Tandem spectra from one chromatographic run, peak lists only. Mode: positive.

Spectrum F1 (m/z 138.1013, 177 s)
m/z (Th)	62.929	64.926	65.039	67.054	69.070	70.065	73.028	77.038	79.053	81.070	84.081	89.059	91.054	93.069	95.084	105.069	121.100	123.080
relative abundance	999	391	158	273	148	204	123	489	210	294	153	332	308	216	143	177	124	150

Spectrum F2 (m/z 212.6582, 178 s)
m/z (Th)	62.923	64.921	65.031	67.047	69.064	70.058	73.020	77.031	79.046	81.063	87.035	89.051	91.046	93.061	95.076	105.059	119.073	123.069
relative abundance	999	352	159	273	206	212	164	557	334	333	155	297	376	239	186	205	194	203

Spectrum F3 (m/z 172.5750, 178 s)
m/z (Th)	62.929	64.927	65.038	67.054	69.068	70.065	71.049	73.028	77.038	79.053	81.069	87.043	89.059	91.053	93.069	95.084	117.068	123.080
relative abundance	999	391	168	374	154	240	182	173	452	294	249	113	259	335	158	272	121	157

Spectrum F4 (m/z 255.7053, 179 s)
m/z (Th)	62.929	64.927	65.038	67.054	69.069	70.065	71.049	73.028	77.038	79.054	81.070	87.043	89.059	91.054	95.085	105.068	107.085	123.079
relative abundance	999	447	155	332	200	187	169	194	493	382	375	179	235	299	155	192	157	191

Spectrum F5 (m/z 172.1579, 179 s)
m/z (Th)	62.929	64.927	65.038	67.054	70.064	73.028	77.038	79.054	81.070	84.081	87.044	89.059	91.053	93.069	105.068	107.085	119.084	123.080
relative abundance	999	457	174	395	231	171	475	322	270	167	140	293	235	156	200	152	130	157

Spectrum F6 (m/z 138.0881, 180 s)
m/z (Th)	62.929	64.927	65.038	67.054	69.069	70.065	71.049	77.038	79.054	81.069	84.081	87.044	89.059	91.053	93.070	95.085	105.069	107.084
relative abundance	999	383	207	403	199	229	193	580	339	290	155	206	307	308	210	240	243	173

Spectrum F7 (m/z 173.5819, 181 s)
m/z (Th)	62.929	64.927	65.038	67.053	69.069	70.065	71.049	73.028	77.038	79.054	81.069	87.043	89.059	91.054	93.069	95.084	105.070	123.081
relative abundance	999	431	189	368	187	244	181	174	572	269	280	165	357	222	192	165	147	220

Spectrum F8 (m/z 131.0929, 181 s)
m/z (Th)	62.929	64.927	65.038	67.054	69.070	70.065	73.028	77.038	79.054	80.050	81.070	87.044	89.059	91.054	93.069	95.085	105.070	123.080
relative abundance	999	469	237	382	239	267	229	548	256	154	318	189	198	442	173	220	268	153

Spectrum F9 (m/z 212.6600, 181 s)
m/z (Th)	62.928	64.927	65.039	67.054	69.070	70.065	73.028	77.039	79.054	81.069	84.959	89.060	90.976	91.054	93.069	95.085	105.068	123.116
relative abundance	999	347	195	345	160	246	153	531	269	297	137	244	136	436	171	185	187	137

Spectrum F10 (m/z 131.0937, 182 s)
m/z (Th)	62.929	64.927	65.039	67.053	70.065	71.049	77.038	79.053	80.052	81.070	84.080	87.044	89.059	91.054	93.069	95.085	105.069	123.079
relative abundance	999	445	219	422	166	138	525	355	143	305	196	187	308	330	153	186	179	191

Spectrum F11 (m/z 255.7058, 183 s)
m/z (Th)	62.928	64.926	67.054	69.070	70.065	71.049	77.038	79.054	81.069	84.080	87.044	89.060	91.053	93.069	95.086	102.090	105.070	123.080
relative abundance	999	392	354	153	227	134	430	277	277	158	204	345	268	146	200	135	219	227

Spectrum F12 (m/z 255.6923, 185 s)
m/z (Th)	62.929	64.926	65.038	67.054	69.069	70.065	71.049	73.028	77.038	79.054	81.070	89.059	91.054	93.070	102.091	105.069	107.084	123.079
relative abundance	999	290	175	345	181	271	149	150	624	246	288	297	302	213	152	242	146	164

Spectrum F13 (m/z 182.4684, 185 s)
m/z (Th)	62.928	64.926	65.038	67.054	69.069	70.065	71.049	73.027	77.038	79.054	81.069	87.044	89.059	91.054	93.069	95.085	106.064	107.084
relative abundance	999	456	163	365	169	319	155	181	465	297	242	199	225	344	196	222	168	166

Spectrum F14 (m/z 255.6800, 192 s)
m/z (Th)	62.922	64.920	65.032	67.047	69.063	70.058	71.042	73.021	77.031	79.046	81.061	87.035	89.050	91.044	93.059	95.076	105.059	123.067
relative abundance	999	380	197	440	245	351	215	198	562	244	285	216	293	299	203	178	241	204

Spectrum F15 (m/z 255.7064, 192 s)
m/z (Th)	62.929	64.927	65.038	67.053	69.069	70.065	71.049	73.028	77.038	79.054	81.070	87.044	89.059	91.054	93.069	95.084	105.070	123.080
relative abundance	999	395	201	445	255	290	204	213	452	375	283	185	366	465	221	206	192	187

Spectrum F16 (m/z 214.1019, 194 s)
m/z (Th)	62.929	64.927	65.038	67.054	69.069	70.065	71.049	77.038	79.053	81.069	87.044	89.059	91.053	93.069	95.084	105.069	123.080	133.084
relative abundance	999	418	164	419	276	397	181	493	355	276	154	405	380	194	317	152	180	160

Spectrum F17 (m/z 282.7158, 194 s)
m/z (Th)	62.929	64.926	65.039	67.054	69.070	70.065	73.028	73.064	77.038	79.053	81.069	87.044	89.059	91.054	93.069	95.085	105.069	123.080
relative abundance	999	412	180	408	208	338	187	140	481	294	338	211	389	332	195	153	217	147

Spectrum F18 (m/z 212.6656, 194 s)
m/z (Th)	62.928	64.927	65.038	67.054	69.069	70.065	71.049	73.028	77.038	79.054	81.069	87.043	89.059	91.053	93.069	95.085	105.069	123.079
relative abundance	999	344	183	345	221	367	219	181	584	401	306	365	392	504	213	223	195	184

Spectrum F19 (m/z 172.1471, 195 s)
m/z (Th)	62.929	64.927	65.038	67.054	69.070	70.065	71.048	77.038	79.053	80.050	81.070	87.044	89.059	91.053	93.069	95.084	105.070	123.081
relative abundance	999	422	189	432	229	508	284	679	354	209	421	256	383	348	198	298	170	228

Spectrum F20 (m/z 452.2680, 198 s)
m/z (Th)	62.929	64.927	67.054	69.069	70.064	73.027	77.038	79.054	80.053	81.069	84.080	87.044	89.059	91.054	93.069	95.084	105.069	123.080
relative abundance	999	429	451	310	455	194	552	356	183	493	184	269	585	366	227	188	212	190

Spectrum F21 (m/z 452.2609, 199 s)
m/z (Th)	62.929	64.926	65.038	67.054	70.065	73.028	77.038	79.054	80.052	81.069	87.043	89.059	91.054	93.069	95.084	105.069	123.080	133.086
relative abundance	999	371	209	439	410	174	570	375	184	287	247	545	467	187	207	199	189	184

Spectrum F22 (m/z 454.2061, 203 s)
m/z (Th)	62.929	64.926	67.054	69.069	70.065	71.049	73.028	77.038	79.054	81.070	87.043	89.059	91.054	93.069	95.085	105.069	107.085	133.085
relative abundance	999	435	406	214	694	194	220	588	425	405	250	641	424	207	203	240	222	223

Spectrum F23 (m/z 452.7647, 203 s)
m/z (Th)	62.929	64.927	65.039	67.054	69.070	70.065	71.049	73.028	77.038	79.054	81.070	87.044	89.059	91.053	93.069	95.085	123.080	168.137
relative abundance	999	418	272	478	245	819	212	217	529	338	385	239	515	403	269	288	189	184

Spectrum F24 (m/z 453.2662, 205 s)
m/z (Th)	62.929	64.927	65.038	67.054	69.069	70.065	71.049	73.028	77.038	79.054	81.069	88.076	89.059	91.054	93.069	95.085	105.069	119.086
relative abundance	999	390	228	478	332	730	260	261	525	427	304	238	539	405	231	202	217	206

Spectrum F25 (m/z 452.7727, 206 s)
m/z (Th)	62.929	64.927	67.054	69.069	70.065	71.049	73.028	77.038	79.054	81.070	87.043	88.075	89.060	91.054	93.069	95.085	105.069	133.085
relative abundance	999	306	450	279	687	242	217	410	265	235	290	198	537	460	300	214	192	186

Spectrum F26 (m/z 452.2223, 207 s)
m/z (Th)	62.923	64.920	65.032	67.047	69.063	70.058	77.031	79.046	81.062	87.035	88.066	89.050	91.045	93.060	95.076	105.058	115.042	123.068
relative abundance	999	444	227	463	289	667	570	399	382	340	176	307	389	285	243	246	168	192

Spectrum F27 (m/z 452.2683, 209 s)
m/z (Th)	62.929	64.927	65.038	67.054	69.069	70.065	73.028	77.039	79.054	81.069	87.044	88.076	89.060	91.054	93.070	95.085	105.069	123.079
relative abundance	999	360	178	365	260	569	185	476	291	333	226	190	468	246	181	208	192	164

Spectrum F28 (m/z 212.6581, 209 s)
m/z (Th)	62.923	64.921	65.032	67.047	69.063	70.058	71.042	77.031	79.046	80.045	81.061	87.035	88.066	89.050	91.045	93.060	95.076	105.059
relative abundance	999	382	201	574	235	649	227	453	292	193	357	239	206	461	349	220	281	325

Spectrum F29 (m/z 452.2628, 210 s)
m/z (Th)	62.929	64.927	67.054	69.070	70.065	71.049	71.086	77.038	79.053	81.070	87.044	88.075	89.059	91.054	93.069	95.085	105.069	107.083
relative abundance	999	398	499	289	725	200	243	539	350	347	314	259	512	399	289	260	239	180

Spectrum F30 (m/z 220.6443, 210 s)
m/z (Th)	62.923	64.921	65.032	67.048	69.063	70.059	71.042	77.031	79.046	81.062	87.035	88.067	89.051	91.045	93.060	105.059	107.074	123.068
relative abundance	999	412	264	392	177	825	245	570	431	467	188	211	515	379	174	200	201	211

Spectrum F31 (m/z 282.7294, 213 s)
m/z (Th)	62.929	64.926	65.038	67.054	69.069	70.065	77.038	79.054	81.069	87.043	88.075	89.059	91.054	93.070	95.085	105.068	123.080	133.086
relative abundance	999	372	258	506	277	734	576	441	372	279	235	670	521	328	213	224	210	216

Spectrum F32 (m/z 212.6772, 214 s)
m/z (Th)	62.929	64.927	65.037	67.054	69.069	70.065	71.049	77.039	79.054	81.069	87.043	88.075	89.059	91.054	93.069	95.085	105.069	107.083
relative abundance	999	380	213	495	304	832	223	572	376	334	281	327	611	486	320	268	226	201

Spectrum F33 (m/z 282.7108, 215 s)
m/z (Th)	62.929	64.927	67.054	69.070	70.065	77.038	79.054	80.051	81.069	87.044	88.075	89.059	91.054	93.069	95.085	105.069	107.084	133.086
relative abundance	999	388	591	389	801	621	402	262	429	304	291	593	518	260	214	249	206	270

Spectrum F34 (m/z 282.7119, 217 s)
m/z (Th)	62.928	64.927	67.054	69.069	70.065	77.038	79.054	80.052	81.070	87.044	88.075	89.059	91.054	93.069	95.084	105.069	123.080	133.084
relative abundance	999	395	517	299	861	539	349	257	416	325	256	620	465	310	280	237	259	259

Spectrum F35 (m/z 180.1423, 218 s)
m/z (Th)	62.929	64.926	65.038	67.054	69.069	70.065	73.028	77.038	79.054	81.069	87.043	88.075	89.059	91.054	93.069	105.069	119.084	133.086
relative abundance	915	378	233	370	333	999	226	537	419	340	328	312	556	407	246	212	214	228

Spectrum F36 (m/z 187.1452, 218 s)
m/z (Th)	62.929	64.927	65.039	67.054	69.070	70.065	71.048	73.028	77.038	79.053	81.070	87.043	88.075	89.059	91.053	93.068	95.085	105.069
relative abundance	766	339	214	429	229	999	262	203	489	367	423	304	282	712	339	224	213	292

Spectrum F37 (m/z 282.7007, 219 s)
m/z (Th)	62.922	64.920	65.032	67.047	69.063	70.058	71.042	77.031	79.046	81.061	87.034	88.067	89.050	91.044	95.076	105.060	123.067	133.073
relative abundance	999	357	214	629	255	975	255	532	311	398	313	330	702	470	385	248	249	220

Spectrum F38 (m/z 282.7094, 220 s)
m/z (Th)	62.929	64.927	65.038	67.054	69.069	70.065	71.049	77.038	79.054	81.070	87.044	88.075	89.059	91.054	93.069	95.085	105.069	133.084
relative abundance	999	443	216	546	338	960	292	616	479	406	292	394	916	498	278	343	235	231

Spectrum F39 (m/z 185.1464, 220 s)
m/z (Th)	62.928	64.927	65.038	67.054	69.069	70.065	71.049	73.028	77.038	79.054	81.069	87.044	88.075	89.059	91.054	93.069	95.084	133.085
relative abundance	896	460	217	496	395	999	223	284	574	340	419	368	355	723	540	267	244	222

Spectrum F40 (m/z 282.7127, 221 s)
m/z (Th)	62.928	64.927	67.054	69.070	70.065	71.048	73.028	77.038	79.054	81.069	87.044	88.075	89.060	91.054	93.069	95.085	105.069	133.086
relative abundance	739	356	487	326	999	238	210	545	311	429	266	320	741	460	225	300	247	219

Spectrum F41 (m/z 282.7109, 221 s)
m/z (Th)	62.929	64.926	65.038	67.054	69.069	70.065	73.028	77.038	79.054	81.069	87.044	88.075	89.059	91.053	93.069	95.085	105.069	133.088
relative abundance	837	355	247	543	333	999	248	510	324	404	258	324	661	432	284	209	262	238

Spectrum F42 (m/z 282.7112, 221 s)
m/z (Th)	62.929	64.927	67.054	69.069	70.065	71.084	73.028	77.038	79.054	80.053	81.069	87.044	88.075	89.059	91.053	93.069	95.084	105.069
relative abundance	775	353	452	264	999	209	250	543	402	169	356	271	302	548	291	187	198	226

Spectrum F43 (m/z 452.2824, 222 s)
m/z (Th)	62.929	64.927	67.054	69.069	70.065	71.049	71.085	73.028	77.038	79.054	81.069	87.044	88.075	89.059	91.054	93.069	95.085	109.100
relative abundance	693	266	364	204	999	213	181	251	339	328	252	205	363	636	365	210	267	181

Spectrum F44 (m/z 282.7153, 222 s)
m/z (Th)	62.929	64.927	67.053	69.069	70.065	71.049	73.028	77.038	79.054	81.069	87.044	88.075	89.059	91.054	93.069	95.085	105.069	133.088
relative abundance	639	270	420	208	999	244	173	454	217	246	204	344	591	336	176	231	178	199

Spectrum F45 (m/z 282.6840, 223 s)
m/z (Th)	62.923	64.921	65.032	67.047	69.063	70.058	71.078	73.021	77.031	79.046	81.062	87.035	88.067	89.051	91.045	93.061	95.075	105.059
relative abundance	536	268	179	346	169	999	193	209	428	241	304	179	322	566	257	203	251	175

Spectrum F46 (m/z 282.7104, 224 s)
m/z (Th)	62.929	64.927	65.038	67.054	69.069	70.065	73.028	77.038	79.053	81.070	87.044	88.076	89.059	91.053	93.069	95.085	105.069	133.086
relative abundance	586	232	223	424	225	999	200	347	346	257	211	297	540	291	240	216	199	176

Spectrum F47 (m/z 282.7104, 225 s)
m/z (Th)	62.929	64.926	67.054	69.069	70.065	71.049	73.028	77.038	79.054	81.070	87.044	88.075	89.060	91.054	93.069	95.085	105.070	133.086
relative abundance	490	209	307	195	999	142	168	283	327	262	236	304	440	237	160	128	168	152

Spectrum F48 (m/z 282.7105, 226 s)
m/z (Th)	62.929	64.927	67.054	69.069	70.065	71.085	73.028	77.038	79.053	81.070	87.044	88.075	89.059	91.054	93.070	95.085	107.084	133.087
relative abundance	493	214	259	182	999	164	147	376	217	204	205	380	521	238	199	138	130	145

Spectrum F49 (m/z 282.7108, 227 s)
m/z (Th)	62.929	64.927	67.054	69.070	70.065	71.085	73.028	77.038	79.054	81.070	87.044	88.075	89.059	91.054	93.069	95.085	123.080	133.085
relative abundance	383	181	251	134	999	113	111	210	172	187	174	312	394	248	100	138	123	136

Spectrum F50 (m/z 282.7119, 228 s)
m/z (Th)	62.929	64.927	67.054	69.070	70.065	71.049	71.085	77.038	79.054	81.069	87.044	88.076	89.059	91.053	93.069	95.084	105.069	133.086
relative abundance	390	152	243	165	999	136	129	301	200	203	198	324	470	177	173	140	142	164

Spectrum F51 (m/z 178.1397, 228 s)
m/z (Th)	62.929	64.927	67.053	69.070	70.065	71.085	73.028	77.038	79.054	81.070	87.044	88.075	89.059	91.053	93.069	95.084	105.069	133.086
relative abundance	392	187	230	150	999	117	150	223	142	165	173	366	402	228	162	104	123	130

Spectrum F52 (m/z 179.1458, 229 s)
m/z (Th)	62.929	64.927	67.054	69.069	70.065	71.049	71.085	73.028	77.038	79.054	81.070	87.044	88.075	89.059	91.054	93.069	105.069	133.086
relative abundance	370	166	261	128	999	130	113	111	237	165	158	159	280	436	198	108	131	120

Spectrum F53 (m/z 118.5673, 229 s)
m/z (Th)	62.922	64.920	67.047	69.063	70.058	71.042	73.020	77.031	79.046	81.062	87.035	88.066	89.050	91.045	93.060	95.076	105.058	107.074
relative abundance	397	157	201	152	999	97	172	259	122	193	159	275	387	180	115	122	86	86

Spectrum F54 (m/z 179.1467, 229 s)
m/z (Th)	62.929	64.927	65.038	67.054	69.070	70.065	71.048	77.038	79.054	81.069	87.043	88.075	89.059	91.054	93.069	95.085	105.069	133.086
relative abundance	402	170	109	240	121	999	147	267	205	150	156	351	430	190	124	179	166	126

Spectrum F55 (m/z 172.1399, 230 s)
m/z (Th)	62.928	64.927	67.054	69.070	70.065	71.085	73.028	77.038	79.054	81.070	87.043	88.075	89.060	91.054	95.085	105.069	107.085	133.086
relative abundance	448	154	254	187	999	131	164	236	169	149	179	267	505	252	117	134	160	147

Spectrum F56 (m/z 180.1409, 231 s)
m/z (Th)	62.929	64.927	67.054	69.070	70.065	71.049	71.085	73.028	77.038	79.054	81.069	87.044	88.075	89.059	91.054	93.069	95.085	133.087
relative abundance	402	157	202	162	999	125	114	154	247	122	210	116	292	431	201	156	136	110

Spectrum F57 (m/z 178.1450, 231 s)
m/z (Th)	62.928	64.927	67.054	69.069	70.065	71.085	73.028	77.038	79.054	81.069	87.044	88.076	89.059	91.053	93.069	95.085	107.085	133.085
relative abundance	424	211	217	148	999	121	149	219	194	166	194	308	434	209	113	114	126	101

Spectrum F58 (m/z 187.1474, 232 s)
m/z (Th)	62.929	64.927	67.054	69.069	70.065	71.049	73.028	77.038	79.054	81.070	87.044	88.075	89.059	91.054	93.070	95.085	105.069	133.086
relative abundance	379	163	272	192	999	110	165	243	168	197	177	336	429	212	180	150	114	131

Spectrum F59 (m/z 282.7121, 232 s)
m/z (Th)	62.928	64.927	67.054	69.070	70.065	71.085	73.028	77.038	79.054	81.069	87.044	88.075	89.059	91.054	93.069	95.085	105.070	133.086
relative abundance	285	153	185	117	999	90	127	190	170	181	157	277	388	246	118	125	95	149

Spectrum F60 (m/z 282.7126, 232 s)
m/z (Th)	62.929	64.927	67.054	69.070	70.065	71.049	71.085	73.028	77.038	79.053	80.053	81.069	87.044	88.075	89.059	91.054	93.069	133.086
relative abundance	301	126	187	149	999	105	102	148	218	160	101	164	170	391	432	178	112	143

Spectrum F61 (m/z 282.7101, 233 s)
m/z (Th)	62.929	64.927	67.054	69.070	70.065	71.049	71.085	73.028	77.038	79.054	81.069	87.043	88.075	89.059	91.054	93.069	95.085	133.086
relative abundance	323	118	213	168	999	101	128	169	179	140	172	174	305	442	191	131	119	109

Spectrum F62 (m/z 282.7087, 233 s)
m/z (Th)	62.929	64.927	67.054	69.070	70.065	71.085	73.028	77.038	79.053	81.070	87.043	88.075	89.059	91.054	93.069	105.069	107.085	133.086
relative abundance	321	133	173	112	999	114	175	224	135	195	156	337	464	209	136	117	101	160

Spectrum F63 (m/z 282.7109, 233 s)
m/z (Th)	62.929	64.927	67.054	69.070	70.065	71.049	71.085	73.028	77.038	79.054	81.069	87.043	88.075	89.059	91.054	93.070	95.085	133.086
relative abundance	342	145	227	192	999	100	121	128	281	134	141	224	332	473	202	128	118	152

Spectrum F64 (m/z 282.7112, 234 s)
m/z (Th)	62.928	64.927	67.054	69.069	70.065	71.085	73.028	77.038	79.054	80.055	81.070	87.043	88.075	89.060	91.054	95.085	107.085	133.086
relative abundance	340	154	237	133	999	109	171	267	124	99	143	181	290	490	130	137	102	130

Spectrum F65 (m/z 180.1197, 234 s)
m/z (Th)	62.922	64.920	67.047	69.062	70.058	71.042	71.078	73.021	77.031	79.046	81.061	87.035	88.066	89.050	91.045	93.060	95.076	133.073
relative abundance	392	135	244	176	999	113	122	142	264	167	159	200	361	539	239	134	170	150

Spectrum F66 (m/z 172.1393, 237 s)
m/z (Th)	62.929	64.927	65.039	67.054	69.070	70.065	71.085	73.028	77.038	79.053	81.070	87.043	88.075	89.059	91.054	93.069	105.069	133.085
relative abundance	319	140	117	262	187	999	171	231	253	210	217	220	435	573	221	134	126	172

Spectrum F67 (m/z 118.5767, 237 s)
m/z (Th)	62.929	64.927	67.054	69.070	70.065	71.049	71.085	73.028	77.038	79.054	81.070	87.044	88.075	89.060	91.054	93.070	95.085	105.069
relative abundance	346	177	290	146	999	94	133	171	247	115	180	172	330	601	200	119	136	104

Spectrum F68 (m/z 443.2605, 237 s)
m/z (Th)	62.928	64.927	67.054	69.069	70.065	71.049	71.085	73.028	77.038	79.054	81.070	87.044	88.075	89.059	91.054	95.086	105.068	133.086
relative abundance	355	140	196	153	999	100	139	183	198	142	211	177	294	444	209	110	105	123

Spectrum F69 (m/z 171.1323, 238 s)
m/z (Th)	62.928	64.926	67.054	69.070	70.065	71.049	73.028	77.038	79.054	80.053	81.070	87.043	88.075	89.059	91.054	93.068	95.085	133.085
relative abundance	339	155	236	135	999	110	179	214	160	117	144	202	274	468	163	150	118	129

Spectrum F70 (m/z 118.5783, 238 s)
m/z (Th)	62.929	64.927	67.054	69.070	70.065	71.049	71.085	73.028	77.038	79.054	81.069	87.044	88.075	89.059	91.054	93.069	95.085	105.069
relative abundance	363	128	260	128	999	129	134	170	240	170	157	194	316	530	143	134	152	118

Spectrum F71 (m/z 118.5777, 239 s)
m/z (Th)	62.929	64.927	67.054	69.070	70.065	71.049	73.028	77.038	79.054	80.053	81.069	87.043	88.075	89.059	91.054	93.068	95.085	107.084
relative abundance	335	135	200	148	999	117	194	191	162	122	188	171	314	479	243	112	134	109

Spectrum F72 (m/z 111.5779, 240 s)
m/z (Th)	62.929	64.927	67.054	69.070	70.065	73.028	77.038	79.054	81.070	83.049	87.044	88.075	89.059	91.054	93.069	95.085	105.069	107.085
relative abundance	340	140	314	161	999	189	218	172	202	115	201	305	562	282	150	142	122	364

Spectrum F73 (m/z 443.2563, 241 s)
m/z (Th)	62.929	64.927	67.054	69.033	69.069	70.065	73.028	77.038	81.069	83.049	87.043	88.075	89.059	91.054	107.085	119.085	120.088	135.080
relative abundance	162	85	96	129	83	484	103	102	79	91	103	181	212	206	419	999	95	132

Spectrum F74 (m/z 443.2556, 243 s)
m/z (Th)	62.928	67.054	69.033	69.070	70.065	73.028	77.038	81.070	83.049	87.043	88.076	89.059	91.054	93.069	107.085	119.085	120.088	135.080
relative abundance	100	65	110	56	309	71	79	56	59	63	114	182	173	58	362	999	88	105

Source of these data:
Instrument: 6540 Q-TOF LC/MS
Preparation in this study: Purified toxin standards analysed by reverse-phase LC-MS/MS on an Agilent 6540 Q-TOF.
Study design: Each run is a single purified toxin, so there are no biological comparison groups.
Sample: run type: standard; material: azaspiracid AZA-4
Study: MetaboLights MTBLS599 - GNPS Marine toxins spectral database for dereplication purpose
